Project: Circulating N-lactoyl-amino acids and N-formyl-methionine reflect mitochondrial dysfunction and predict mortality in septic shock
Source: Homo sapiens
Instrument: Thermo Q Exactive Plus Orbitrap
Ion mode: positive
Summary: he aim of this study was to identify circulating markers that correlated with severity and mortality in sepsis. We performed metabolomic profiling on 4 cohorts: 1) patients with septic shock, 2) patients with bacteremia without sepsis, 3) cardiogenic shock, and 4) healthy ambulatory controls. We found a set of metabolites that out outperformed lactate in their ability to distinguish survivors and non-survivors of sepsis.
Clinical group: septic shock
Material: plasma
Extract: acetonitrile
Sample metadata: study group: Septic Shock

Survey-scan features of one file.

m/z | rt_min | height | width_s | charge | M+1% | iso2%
184.108 | 2.30 | 4.7e5 | 20 | - | - | -
318.161 | 2.30 | 3.4e5 | 14 | 1 | 26 | -
130.159 | 2.30 | 3.3e5 | 15 | - | - | -
482.324 | 2.30 | 3.0e5 | 23 | 1 | 33 | -
362.182 | 2.30 | 2.9e5 | 13 | 1 | 21 | -
498.345 | 2.30 | 2.8e5 | 22 | - | - | -
154.063 | 2.30 | 2.6e5 | 14 | - | - | -
240.149 | 2.30 | 2.5e5 | 16 | - | - | -
261.065 | 2.30 | 2.2e5 | 27 | - | - | -
90.536 | 2.30 | 2.0e5 | 14 | - | - | -
362.114 | 2.30 | 2.0e5 | 13 | - | - | -
658.286 | 2.30 | 1.8e5 | 21 | - | - | -
854.337 | 2.30 | 1.7e5 | 11 | - | - | -
363.178 | 2.30 | 1.6e5 | 11 | - | - | -
484.363 | 2.30 | 1.5e5 | 29 | - | - | -
494.186 | 2.30 | 1.5e5 | 27 | - | - | -
384.079 | 2.30 | 1.5e5 | 22 | - | - | -
109.076 | 2.30 | 1.3e5 | 18 | - | - | -
362.195 | 2.30 | 1.2e5 | 13 | - | - | -
222.112 | 2.30 | 1.2e5 | 21 | - | - | -
791.277 | 2.30 | 9.5e4 | 37 | - | - | -
414.176 | 2.30 | 8.7e4 | 23 | - | - | -
472.363 | 2.30 | 8.6e4 | 13 | - | - | -
392.127 | 2.30 | 8.5e4 | 14 | - | - | -
213.148 | 2.30 | 8.4e4 | 21 | - | - | -
438.298 | 2.30 | 8.3e4 | 10 | - | - | -
363.173 | 2.30 | 8.3e4 | 9 | - | - | -
118.086 | 2.32 | 6.2e5 | 10 | - | - | -
274.183 | 2.32 | 4.3e5 | 22 | - | - | -
344.140 | 2.32 | 3.7e5 | 12 | 1 | 28 | -
261.089 | 2.32 | 2.3e5 | 16 | - | - | -
108.044 | 2.32 | 1.4e5 | 11 | - | - | -
599.380 | 2.32 | 1.2e5 | 32 | - | - | -
194.066 | 2.32 | 1.2e5 | 29 | - | - | -
177.091 | 2.32 | 1.1e5 | 20 | - | - | -
181.579 | 2.32 | 9.2e4 | 8 | - | - | -
460.153 | 2.32 | 9.1e4 | 8 | - | - | -
123.092 | 2.32 | 8.7e4 | 18 | - | - | -
723.294 | 2.34 | 1.4e6 | 7 | 1 | 39 | 8
183.113 | 2.34 | 5.1e5 | 12 | 1 | 12 | -
502.292 | 2.34 | 3.5e5 | 22 | 1 | 31 | -
224.066 | 2.34 | 2.9e5 | 12 | - | - | -
311.070 | 2.34 | 2.3e5 | 18 | - | - | -
371.169 | 2.34 | 1.8e5 | 20 | - | - | -
508.376 | 2.34 | 1.5e5 | 22 | - | - | -
276.199 | 2.34 | 1.3e5 | 20 | - | - | -
542.323 | 2.34 | 1.2e5 | 12 | - | - | -
519.326 | 2.34 | 1.1e5 | 15 | - | - | -
362.381 | 2.34 | 9.6e4 | 14 | - | - | -
408.132 | 2.34 | 9.0e4 | 21 | - | - | -
135.080 | 2.34 | 8.8e4 | 32 | - | - | -
941.403 | 2.34 | 8.5e4 | 11 | 1 | 60 | -
414.321 | 2.34 | 8.4e4 | 21 | - | - | -
154.050 | 2.36 | 1.2e6 | 11 | 1 | 8 | -
384.133 | 2.36 | 8.9e5 | 12 | 1 | 20 | -
130.086 | 2.36 | 6.5e5 | 15 | - | - | -
386.290 | 2.36 | 6.1e5 | 25 | 1 | 24 | -
494.324 | 2.36 | 5.9e5 | 26 | 1 | 30 | -
177.066 | 2.36 | 5.7e5 | 12 | 1 | 11 | -
338.232 | 2.36 | 5.2e5 | 23 | 1 | 19 | -
550.244 | 2.36 | 5.0e5 | 15 | 1 | 26 | -
194.081 | 2.36 | 4.8e5 | 15 | - | - | -
350.232 | 2.36 | 4.6e5 | 22 | - | - | -
480.308 | 2.36 | 4.4e5 | 22 | 1 | 26 | -
238.107 | 2.36 | 4.3e5 | 22 | 1 | 16 | -
478.293 | 2.36 | 4.2e5 | 25 | 1 | 28 | -
269.059 | 2.36 | 4.1e5 | 18 | - | - | -
175.048 | 2.36 | 3.9e5 | 11 | - | - | -
512.205 | 2.36 | 3.5e5 | 9 | 1 | 24 | -
853.334 | 2.36 | 3.4e5 | 9 | - | - | -
526.292 | 2.36 | 2.9e5 | 16 | - | - | -
454.292 | 2.36 | 2.1e5 | 22 | - | - | -
400.106 | 2.36 | 1.9e5 | 11 | - | - | -
514.172 | 2.36 | 1.7e5 | 13 | - | - | -
176.071 | 2.36 | 1.7e5 | 15 | - | - | -
149.096 | 2.36 | 1.6e5 | 20 | - | - | -
416.315 | 2.36 | 1.5e5 | 23 | - | - | -
468.307 | 2.36 | 1.5e5 | 19 | - | - | -
600.285 | 2.36 | 1.4e5 | 56 | - | - | -
227.058 | 2.36 | 1.3e5 | 9 | - | - | -
180.102 | 2.36 | 1.2e5 | 9 | - | - | -
504.275 | 2.36 | 1.1e5 | 26 | - | - | -
578.245 | 2.36 | 1.1e5 | 14 | - | - | -
252.052 | 2.36 | 1.0e5 | 19 | - | - | -
184.016 | 2.36 | 1.0e5 | 12 | - | - | -
291.195 | 2.36 | 1.0e5 | 20 | - | - | -
110.035 | 2.36 | 9.8e4 | 13 | - | - | -
309.206 | 2.36 | 9.1e4 | 21 | - | - | -
124.076 | 2.36 | 9.0e4 | 11 | - | - | -
242.077 | 2.36 | 8.3e4 | 11 | - | - | -
85.028 | 2.36 | 8.3e4 | 25 | - | - | -
518.322 | 2.38 | 1.8e5 | 14 | - | - | -
94.065 | 2.38 | 1.7e5 | 21 | - | - | -
643.405 | 2.38 | 1.4e5 | 21 | 2 | 66 | -
316.240 | 2.38 | 1.3e5 | 27 | - | - | -
328.175 | 2.38 | 1.2e5 | 22 | - | - | -
621.894 | 2.38 | 1.2e5 | 20 | - | - | -
486.197 | 2.38 | 9.4e4 | 29 | - | - | -
386.180 | 2.40 | 1.2e5 | 28 | - | - | -
142.086 | 2.40 | 1.2e5 | 44 | - | - | -
177.127 | 2.42 | 7.0e5 | 22 | 1 | 17 | -
160.097 | 2.42 | 4.5e5 | 12 | - | - | -
199.082 | 2.42 | 3.1e5 | 11 | - | - | -
393.152 | 2.42 | 1.9e5 | 15 | - | - | -
602.242 | 2.42 | 1.5e5 | 32 | - | - | -
195.138 | 2.42 | 1.2e5 | 19 | - | - | -
168.113 | 2.44 | 1.5e6 | 13 | 1 | 9 | -
137.046 | 2.44 | 3.6e5 | 9 | - | - | -
251.077 | 2.44 | 3.0e5 | 12 | - | - | -
353.159 | 2.44 | 1.7e5 | 23 | - | - | -
171.088 | 2.44 | 1.5e5 | 11 | - | - | -
159.076 | 2.44 | 1.1e5 | 12 | - | - | -
285.181 | 2.44 | 1.0e5 | 26 | - | - | -
313.085 | 2.46 | 2.4e5 | 14 | - | - | -
270.043 | 2.46 | 2.3e5 | 19 | - | - | -
129.066 | 2.46 | 1.5e5 | 11 | - | - | -
177.112 | 2.46 | 1.2e5 | 15 | - | - | -
577.366 | 2.46 | 1.1e5 | 23 | - | - | -
315.236 | 2.48 | 1.1e6 | 26 | - | - | -
360.101 | 2.48 | 5.0e5 | 27 | 1 | 17 | -
277.118 | 2.48 | 2.2e5 | 25 | - | - | -
384.274 | 2.48 | 2.0e5 | 40 | - | - | -
328.186 | 2.48 | 1.9e5 | 14 | - | - | -
109.032 | 2.48 | 1.8e5 | 6 | - | - | -
738.289 | 2.48 | 1.6e5 | 7 | - | - | -
621.392 | 2.48 | 1.5e5 | 33 | - | - | -
188.128 | 2.48 | 1.3e5 | 20 | - | - | -
599.881 | 2.48 | 1.1e5 | 20 | - | - | -
484.312 | 2.48 | 9.5e4 | 39 | - | - | -
167.079 | 2.48 | 8.4e4 | 6 | - | - | -
345.205 | 2.48 | 8.3e4 | 23 | - | - | -
141.004 | 2.50 | 1.6e5 | 11 | - | - | -
250.169 | 2.54 | 2.2e5 | 14 | - | - | -
687.934 | 2.54 | 1.3e5 | 15 | - | - | -
120.081 | 2.54 | 1.2e5 | 46 | - | - | -
128.071 | 2.54 | 9.6e4 | 47 | - | - | -
262.130 | 2.54 | 8.4e4 | 11 | - | - | -
347.160 | 2.54 | 8.0e4 | 22 | - | - | -
449.958 | 2.54 | 7.9e4 | 32 | - | - | -
145.097 | 2.55 | 2.3e5 | 13 | - | - | -
96.044 | 2.55 | 2.2e5 | 13 | - | - | -
383.170 | 2.57 | 2.2e5 | 35 | 1 | 24 | -
121.072 | 2.59 | 1.5e6 | 6 | - | - | -
113.071 | 2.59 | 3.2e5 | 5 | - | - | -
247.050 | 2.59 | 2.3e5 | 21 | - | - | -
208.097 | 2.59 | 1.4e5 | 27 | - | - | -
140.071 | 2.59 | 1.1e5 | 13 | - | - | -
102.066 | 2.61 | 5.2e5 | 12 | - | - | -
302.232 | 2.61 | 3.8e5 | 22 | 1 | 23 | -
158.092 | 2.61 | 3.6e5 | 12 | - | - | -
251.178 | 2.61 | 2.6e5 | 11 | - | - | -
288.119 | 2.61 | 2.1e5 | 12 | - | - | -
434.948 | 2.61 | 1.5e5 | 28 | - | - | -
228.069 | 2.61 | 1.4e5 | 20 | - | - | -
388.305 | 2.61 | 1.1e5 | 29 | - | - | -
518.334 | 2.61 | 1.0e5 | 15 | - | - | -
232.169 | 2.61 | 8.8e4 | 12 | - | - | -
86.060 | 2.63 | 1.5e6 | 13 | 1 | 5 | -
312.217 | 2.63 | 1.1e6 | 22 | 1 | 21 | -
127.087 | 2.63 | 5.4e5 | 10 | - | - | -
146.060 | 2.63 | 4.8e5 | 6 | - | - | -
198.076 | 2.63 | 1.4e5 | 10 | - | - | -
337.220 | 2.63 | 1.4e5 | 20 | - | - | -
166.086 | 2.63 | 1.2e5 | 27 | - | - | -
234.043 | 2.63 | 9.3e4 | 13 | - | - | -
305.124 | 2.63 | 9.2e4 | 5 | - | - | -
144.982 | 2.63 | 7.9e4 | 54 | - | - | -
140.082 | 2.65 | 4.5e5 | 10 | - | - | -
449.624 | 2.65 | 1.9e5 | 10 | - | - | -
330.227 | 2.65 | 1.5e5 | 19 | - | - | -
115.054 | 2.65 | 1.5e5 | 8 | - | - | -
90.037 | 2.65 | 1.3e5 | 10 | - | - | -
232.064 | 2.65 | 1.3e5 | 15 | - | - | -
623.245 | 2.65 | 1.1e5 | 19 | - | - | -
241.064 | 2.65 | 9.4e4 | 26 | - | - | -
965.611 | 2.65 | 8.7e4 | 28 | - | - | -
180.088 | 2.67 | 1.5e6 | 13 | 1 | 7 | -
259.048 | 2.67 | 4.4e5 | 26 | 1 | 11 | 33
184.016 | 2.67 | 2.4e5 | 27 | - | - | -
435.198 | 2.67 | 2.2e5 | 27 | - | - | -
139.050 | 2.67 | 2.0e5 | 13 | - | - | -
248.124 | 2.67 | 1.1e5 | 12 | - | - | -
209.092 | 2.67 | 1.1e5 | 21 | - | - | -
231.104 | 2.67 | 1.0e5 | 23 | - | - | -
762.398 | 2.67 | 8.4e4 | 26 | - | - | -
201.112 | 2.67 | 8.2e4 | 13 | - | - | -
108.048 | 2.67 | 8.0e4 | 10 | - | - | -
150.058 | 2.69 | 1.2e6 | 13 | - | - | -
462.267 | 2.69 | 7.0e5 | 33 | 1 | 31 | -
113.071 | 2.69 | 6.7e5 | 8 | - | - | -
336.216 | 2.69 | 5.8e5 | 22 | - | - | -
517.302 | 2.69 | 5.3e5 | 33 | 1 | 21 | -
285.123 | 2.69 | 4.1e5 | 28 | - | - | -
490.139 | 2.69 | 4.0e5 | 28 | 1 | 32 | -
415.303 | 2.69 | 3.5e5 | 34 | 1 | 19 | -
481.281 | 2.69 | 3.2e5 | 30 | - | - | -
696.421 | 2.69 | 2.8e5 | 26 | - | - | -
172.040 | 2.69 | 2.4e5 | 13 | - | - | -
196.083 | 2.69 | 2.0e5 | 12 | - | - | -
322.085 | 2.69 | 1.9e5 | 23 | - | - | -
401.180 | 2.69 | 1.8e5 | 26 | - | - | -
247.234 | 2.69 | 1.4e5 | 22 | - | - | -
210.076 | 2.69 | 1.4e5 | 22 | - | - | -
284.115 | 2.69 | 1.4e5 | 24 | - | - | -
188.090 | 2.69 | 1.3e5 | 23 | - | - | -
174.091 | 2.69 | 1.0e5 | 24 | - | - | -
132.048 | 2.69 | 9.3e4 | 13 | - | - | -
301.220 | 2.69 | 9.0e4 | 16 | - | - | -
184.076 | 2.69 | 8.3e4 | 29 | - | - | -
116.071 | 2.71 | 1.2e6 | 12 | 1 | 4 | -
247.097 | 2.71 | 9.3e5 | 27 | - | - | -
211.119 | 2.71 | 6.8e5 | 13 | 1 | 11 | -
322.201 | 2.71 | 2.0e5 | 21 | - | - | -
665.419 | 2.71 | 1.9e5 | 9 | 2 | 50 | -
464.299 | 2.71 | 1.9e5 | 27 | 3 | 91 | -
291.170 | 2.71 | 1.7e5 | 21 | 1 | 32 | -
687.432 | 2.71 | 1.5e5 | 34 | - | - | -
508.994 | 2.71 | 1.4e5 | 21 | - | - | -
143.073 | 2.71 | 1.4e5 | 27 | - | - | -
434.317 | 2.71 | 9.3e4 | 33 | - | - | -
464.181 | 2.71 | 8.1e4 | 23 | - | - | -
167.093 | 2.73 | 9.1e5 | 10 | 1 | 9 | -
300.217 | 2.75 | 5.1e5 | 19 | - | - | -
257.113 | 2.75 | 1.3e5 | 12 | - | - | -
282.119 | 2.75 | 8.5e4 | 9 | - | - | -
450.321 | 2.77 | 1.5e6 | 34 | 1 | 33 | 5
271.165 | 2.77 | 1.4e6 | 27 | 1 | 15 | -
498.288 | 2.77 | 1.4e6 | 32 | 1 | 32 | -
289.220 | 2.77 | 1.3e6 | 20 | 1 | 8 | 8
414.300 | 2.77 | 1.2e6 | 34 | - | - | -
418.207 | 2.77 | 1.1e6 | 27 | 1 | 21 | 5
480.277 | 2.77 | 1.1e6 | 30 | - | - | -
247.094 | 2.77 | 9.8e5 | 27 | - | - | -
132.081 | 2.77 | 8.3e5 | 26 | 1 | 12 | 7
365.159 | 2.77 | 8.2e5 | 35 | 1 | 25 | -
142.061 | 2.77 | 8.0e5 | 10 | 1 | 7 | -
360.274 | 2.77 | 3.9e5 | 26 | - | - | -
491.165 | 2.77 | 3.5e5 | 27 | 1 | 31 | 20
130.050 | 2.77 | 3.2e5 | 29 | - | - | -
478.974 | 2.77 | 2.6e5 | 14 | 3 | 72 | -
535.321 | 2.77 | 2.5e5 | 20 | - | - | -
464.160 | 2.77 | 2.3e5 | 32 | 1 | 26 | -
293.242 | 2.77 | 2.1e5 | 20 | - | - | -
316.129 | 2.77 | 2.1e5 | 30 | - | - | -
709.445 | 2.77 | 2.1e5 | 12 | 2 | 64 | -
95.060 | 2.77 | 1.9e5 | 19 | - | - | -
115.054 | 2.77 | 1.8e5 | 22 | - | - | -
171.113 | 2.77 | 1.7e5 | 14 | - | - | -
211.086 | 2.77 | 1.5e5 | 27 | - | - | -
250.116 | 2.77 | 1.5e5 | 26 | - | - | -
85.028 | 2.77 | 1.5e5 | 22 | - | - | -
697.424 | 2.77 | 1.4e5 | 27 | - | - | -
261.087 | 2.77 | 1.3e5 | 27 | - | - | -
273.180 | 2.77 | 1.3e5 | 26 | - | - | -
205.087 | 2.77 | 1.1e5 | 26 | - | - | -
201.092 | 2.77 | 1.1e5 | 21 | - | - | -
367.209 | 2.77 | 1.0e5 | 23 | - | - | -
135.044 | 2.77 | 1.0e5 | 21 | - | - | -
267.078 | 2.77 | 8.3e4 | 8 | - | - | -
382.212 | 2.79 | 1.4e6 | 12 | 1 | 27 | -
235.119 | 2.79 | 1.4e6 | 10 | 1 | 11 | -
146.081 | 2.79 | 1.2e6 | 10 | 1 | 7 | -
423.162 | 2.79 | 7.1e5 | 20 | 1 | 24 | -
377.145 | 2.79 | 7.0e5 | 28 | 1 | 17 | -
538.280 | 2.79 | 5.1e5 | 27 | 1 | 34 | -
507.165 | 2.79 | 4.0e5 | 29 | 1 | 28 | -
144.081 | 2.79 | 3.4e5 | 27 | - | - | -
187.063 | 2.79 | 3.1e5 | 24 | - | - | -
467.347 | 2.79 | 3.0e5 | 34 | - | - | -
401.200 | 2.79 | 2.8e5 | 28 | - | - | -
523.001 | 2.79 | 2.7e5 | 24 | - | - | -
247.129 | 2.79 | 2.1e5 | 26 | - | - | -
554.254 | 2.79 | 1.7e5 | 28 | - | - | -
212.103 | 2.79 | 1.7e5 | 10 | - | - | -
784.381 | 2.79 | 1.7e5 | 21 | 1 | 50 | -
753.471 | 2.79 | 1.7e5 | 20 | - | - | -
204.134 | 2.79 | 1.6e5 | 13 | - | - | -
553.020 | 2.79 | 1.3e5 | 20 | - | - | -
279.097 | 2.79 | 1.3e5 | 24 | - | - | -
579.222 | 2.79 | 1.1e5 | 27 | - | - | -
523.669 | 2.79 | 1.0e5 | 29 | - | - | -
439.136 | 2.79 | 9.5e4 | 29 | - | - | -
388.161 | 2.79 | 9.4e4 | 10 | - | - | -
384.132 | 2.79 | 8.9e4 | 14 | - | - | -
357.246 | 2.79 | 8.8e4 | 28 | - | - | -
118.065 | 2.81 | 8.0e5 | 16 | - | - | -
493.650 | 2.81 | 3.2e5 | 16 | 3 | 71 | -
231.142 | 2.81 | 1.6e5 | 13 | - | - | -
174.087 | 2.81 | 1.2e5 | 12 | - | - | -
538.345 | 2.81 | 1.1e5 | 22 | - | - | -
508.325 | 2.83 | 3.1e5 | 24 | 3 | 74 | -
171.149 | 2.83 | 2.8e5 | 81 | - | - | -
167.074 | 2.83 | 2.2e5 | 9 | - | - | -
266.175 | 2.83 | 2.2e5 | 13 | - | - | -
645.227 | 2.83 | 2.0e5 | 12 | - | - | -
246.980 | 2.83 | 1.8e5 | 17 | - | - | -
608.251 | 2.83 | 1.3e5 | 22 | 1 | 50 | -
407.279 | 2.83 | 1.2e5 | 20 | - | - | -
282.170 | 2.83 | 7.9e4 | 15 | - | - | -
245.092 | 2.85 | 1.2e6 | 24 | - | - | -
170.060 | 2.85 | 1.1e6 | 23 | 1 | 13 | -
400.196 | 2.85 | 1.1e6 | 29 | - | - | -
248.168 | 2.85 | 5.0e5 | 16 | - | - | -
174.112 | 2.85 | 4.8e5 | 10 | - | - | -
535.331 | 2.85 | 3.8e5 | 29 | - | - | -
356.243 | 2.85 | 3.4e5 | 28 | - | - | -
137.046 | 2.85 | 2.9e5 | 13 | - | - | -
399.127 | 2.85 | 2.0e5 | 12 | - | - | -
731.458 | 2.85 | 1.6e5 | 13 | 2 | 73 | -
301.118 | 2.85 | 1.3e5 | 36 | - | - | -
753.972 | 2.85 | 1.2e5 | 20 | 2 | 62 | -
536.324 | 2.85 | 1.2e5 | 29 | - | - | -
775.484 | 2.85 | 1.1e5 | 21 | - | - | -
158.084 | 2.85 | 1.1e5 | 26 | - | - | -
183.092 | 2.85 | 1.1e5 | 27 | - | - | -
512.120 | 2.85 | 1.1e5 | 20 | - | - | -
192.054 | 2.85 | 1.1e5 | 16 | - | - | -
512.334 | 2.85 | 9.6e4 | 21 | - | - | -
312.207 | 2.85 | 9.3e4 | 22 | - | - | -
361.277 | 2.85 | 8.9e4 | 26 | - | - | -
305.160 | 2.87 | 1.4e6 | 25 | 1 | 16 | -
248.105 | 2.87 | 9.6e5 | 27 | - | - | -
146.060 | 2.87 | 6.8e5 | 10 | - | - | -
185.071 | 2.87 | 6.0e5 | 14 | - | - | -
314.171 | 2.87 | 5.2e5 | 14 | - | - | -
115.050 | 2.87 | 5.1e5 | 14 | - | - | -
117.057 | 2.87 | 4.0e5 | 26 | - | - | -
523.335 | 2.87 | 2.3e5 | 20 | - | - | -
640.366 | 2.87 | 2.0e5 | 15 | - | - | -
230.081 | 2.87 | 1.7e5 | 26 | - | - | -
190.043 | 2.87 | 1.6e5 | 15 | - | - | -
537.172 | 2.87 | 1.4e5 | 20 | - | - | -
705.340 | 2.87 | 1.1e5 | 12 | - | - | -
202.099 | 2.87 | 9.1e4 | 27 | - | - | -
105.066 | 2.88 | 5.4e5 | 11 | - | - | -
281.030 | 2.88 | 1.1e5 | 21 | - | - | -
278.150 | 2.88 | 1.1e5 | 29 | - | - | -
806.362 | 2.88 | 1.0e5 | 21 | - | - | -
160.076 | 2.88 | 9.5e4 | 28 | - | - | -
132.987 | 2.88 | 8.4e4 | 20 | - | - | -
101.071 | 2.88 | 7.9e4 | 44 | - | - | -
118.065 | 2.90 | 1.0e6 | 17 | - | - | -
162.055 | 2.90 | 2.9e5 | 21 | - | - | -
137.032 | 2.90 | 2.0e5 | 11 | - | - | -
142.065 | 2.90 | 1.8e5 | 27 | - | - | -
183.074 | 2.90 | 1.4e5 | 11 | - | - | -
157.076 | 2.90 | 1.4e5 | 21 | - | - | -
89.038 | 2.90 | 1.1e5 | 19 | - | - | -
436.150 | 2.90 | 9.5e4 | 13 | - | - | -
230.100 | 2.92 | 1.5e6 | 27 | - | - | -
249.114 | 2.92 | 1.5e6 | 27 | - | - | -
187.086 | 2.92 | 8.5e5 | 27 | - | - | -
247.118 | 2.92 | 7.3e5 | 27 | - | - | -
639.363 | 2.92 | 4.4e5 | 15 | - | - | -
247.125 | 2.92 | 4.1e5 | 26 | 1 | 16 | -
552.351 | 2.92 | 2.7e5 | 21 | - | - | -
567.027 | 2.92 | 2.6e5 | 15 | - | - | -
174.055 | 2.92 | 2.1e5 | 20 | - | - | -
535.321 | 2.92 | 2.0e5 | 8 | - | - | -
269.074 | 2.92 | 1.8e5 | 20 | - | - | -
256.300 | 2.92 | 1.6e5 | 94 | - | - | -
202.143 | 2.92 | 1.6e5 | 21 | - | - | -
292.165 | 2.92 | 1.5e5 | 28 | - | - | -
144.044 | 2.92 | 1.5e5 | 14 | - | - | -
270.087 | 2.92 | 1.4e5 | 20 | - | - | -
169.076 | 2.92 | 1.3e5 | 24 | - | - | -
246.152 | 2.92 | 1.3e5 | 18 | - | - | -
334.124 | 2.92 | 1.1e5 | 11 | - | - | -
269.102 | 2.92 | 1.0e5 | 21 | - | - | -
820.011 | 2.92 | 9.6e4 | 27 | - | - | -
247.062 | 2.92 | 9.5e4 | 12 | - | - | -
315.174 | 2.92 | 9.2e4 | 9 | - | - | -
186.074 | 2.92 | 9.1e4 | 9 | - | - | -
479.229 | 2.94 | 2.7e5 | 28 | 1 | 38 | -
125.071 | 2.94 | 2.1e5 | 26 | - | - | -
142.123 | 2.94 | 1.8e5 | 22 | - | - | -
247.083 | 2.94 | 1.2e5 | 8 | - | - | -
260.058 | 2.94 | 1.1e5 | 24 | - | - | -
281.113 | 2.94 | 1.1e5 | 20 | - | - | -
259.165 | 2.94 | 9.7e4 | 17 | - | - | -
775.985 | 2.94 | 9.1e4 | 28 | 2 | 66 | -
567.696 | 2.94 | 9.0e4 | 28 | - | - | -
515.190 | 2.96 | 1.4e6 | 19 | 1 | 28 | -
335.233 | 2.96 | 3.5e5 | 19 | 1 | 27 | -
168.102 | 2.96 | 3.4e5 | 12 | - | - | -
537.676 | 2.96 | 2.8e5 | 21 | 3 | 75 | -
490.207 | 2.96 | 1.7e5 | 40 | - | - | -
582.037 | 2.96 | 1.6e5 | 20 | - | - | -
246.095 | 2.96 | 1.6e5 | 25 | - | - | -
402.176 | 2.96 | 1.4e5 | 11 | - | - | -
246.977 | 2.96 | 1.3e5 | 12 | - | - | -
201.112 | 2.96 | 1.0e5 | 11 | - | - | -
199.087 | 2.96 | 1.0e5 | 27 | - | - | -
301.079 | 2.96 | 8.9e4 | 22 | - | - | -
137.071 | 2.98 | 1.1e6 | 28 | - | - | -
154.061 | 2.98 | 9.9e5 | 12 | 1 | 6 | -
286.103 | 2.98 | 6.3e5 | 12 | 1 | 15 | -
162.058 | 2.98 | 5.1e5 | 22 | - | - | -
315.134 | 2.98 | 3.8e5 | 25 | 1 | 17 | -
150.091 | 2.98 | 3.6e5 | 11 | - | - | -
